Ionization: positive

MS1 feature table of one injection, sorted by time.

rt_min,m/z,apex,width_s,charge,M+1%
15.37,542.536,2.3e1,4,-,-
15.37,511.479,2.3e1,6,-,-
15.37,102.135,1.3e1,11,-,-
15.38,113.968,5.6e1,7,-,-
15.38,566.528,5.6e1,14,-,-
15.38,548.485,5.3e1,5,-,-
15.38,606.561,4.1e1,10,-,-
15.38,604.533,3.8e1,4,-,-
15.38,504.428,1.9e1,10,-,-
15.38,113.518,1.8e1,5,-,-
15.38,528.511,1.6e1,5,-,-
15.39,568.546,3.5e1,17,-,-
15.39,614.524,2.9e1,5,-,-
15.39,457.326,2.4e1,2,-,-
15.39,651.618,1.8e1,4,-,-
15.39,513.487,1.6e1,5,-,-
15.39,128.952,1.3e1,2,-,-
15.40,334.297,7.4e1,4,1,33
15.40,550.496,6.6e1,8,-,-
15.40,576.519,5.5e1,12,-,-
15.40,608.564,4.7e1,7,-,-
15.40,554.527,4.1e1,6,-,-
15.40,453.758,3.0e1,5,-,-
15.40,611.590,2.4e1,4,-,-
15.40,630.553,2.3e1,3,-,-
15.40,167.991,1.4e1,5,-,-
15.41,508.452,3.8e1,7,-,-
15.42,538.502,6.5e1,11,-,-
15.42,505.237,2.8e1,3,-,-
15.42,537.482,2.6e1,5,-,-
15.42,317.276,2.5e1,3,-,-
15.42,494.783,2.3e1,4,-,-
15.42,605.543,2.1e1,6,-,-
15.42,544.451,2.0e1,5,-,-
15.42,734.381,1.9e1,3,-,-
15.42,111.981,1.9e1,8,-,-
15.42,592.536,4.8e1,4,-,-
15.42,145.959,4.6e1,7,-,-
15.42,560.478,3.7e1,14,-,-
15.42,574.488,3.6e1,5,-,-
15.42,369.279,3.4e1,3,-,-
15.42,596.558,3.1e1,4,-,-
15.42,563.507,2.8e1,5,-,-
15.42,523.470,1.9e1,5,-,-
15.43,144.982,5.4e1,5,-,-
15.43,165.992,3.7e1,18,-,-
15.43,140.958,2.9e1,5,-,-
15.43,506.433,2.5e1,7,-,-
15.43,468.429,1.8e1,4,-,-
15.43,273.159,1.7e1,5,-,-
15.44,618.554,4.1e1,9,-,-
15.44,546.467,3.4e1,7,-,-
15.44,565.517,3.0e1,6,-,-
15.45,733.387,4.9e1,5,-,-
15.45,662.604,2.9e1,11,-,-
15.45,586.494,2.9e1,4,-,-
15.45,672.595,2.7e1,6,-,-
15.45,775.395,2.5e1,4,-,-
15.45,715.143,2.4e1,10,-,-
15.46,562.495,6.1e1,11,-,-
15.46,383.257,5.4e1,12,-,-
15.46,551.503,4.0e1,4,-,-
15.46,628.540,2.8e1,15,-,-
15.46,626.540,1.9e1,2,-,-
15.46,163.988,1.6e1,6,-,-
15.46,666.643,1.4e1,4,-,-
15.46,716.160,1.3e1,5,-,-
15.47,146.982,3.0e1,10,-,-
15.47,138.977,2.5e1,8,-,-
15.47,117.963,1.6e1,7,-,-
15.48,592.548,5.7e1,8,-,-
15.48,568.535,4.5e1,5,-,-
15.48,158.961,3.4e1,5,-,-
15.48,630.550,3.2e1,3,-,-
15.48,112.973,1.6e1,6,-,-
15.48,244.887,1.3e1,5,-,-
15.48,534.460,4.8e1,4,-,-
15.48,520.460,3.5e1,8,-,-
15.48,494.448,3.3e1,9,-,-
15.48,158.966,3.2e1,8,-,-
15.48,482.430,2.9e1,5,-,-
15.48,563.490,2.8e1,3,-,-
15.48,642.535,2.4e1,5,-,-
15.48,652.612,2.3e1,4,-,-
15.49,729.364,6.9e1,4,-,-
15.49,536.485,6.1e1,13,-,-
15.49,560.474,5.0e1,5,-,-
15.49,103.964,1.7e1,11,-,-
15.49,102.127,1.5e1,3,-,-
15.50,604.537,5.1e1,5,-,-
15.50,567.519,2.8e1,4,-,-
15.50,663.623,1.8e1,5,-,-
15.51,578.522,5.8e1,4,-,-
15.51,588.515,4.8e1,15,-,-
15.51,334.297,4.7e1,5,-,-
15.51,241.882,3.6e1,3,-,-
15.51,644.561,3.1e1,5,-,-
15.51,100.960,2.3e1,4,-,-
15.51,670.575,2.2e1,8,-,-
15.51,335.296,1.7e1,4,-,-
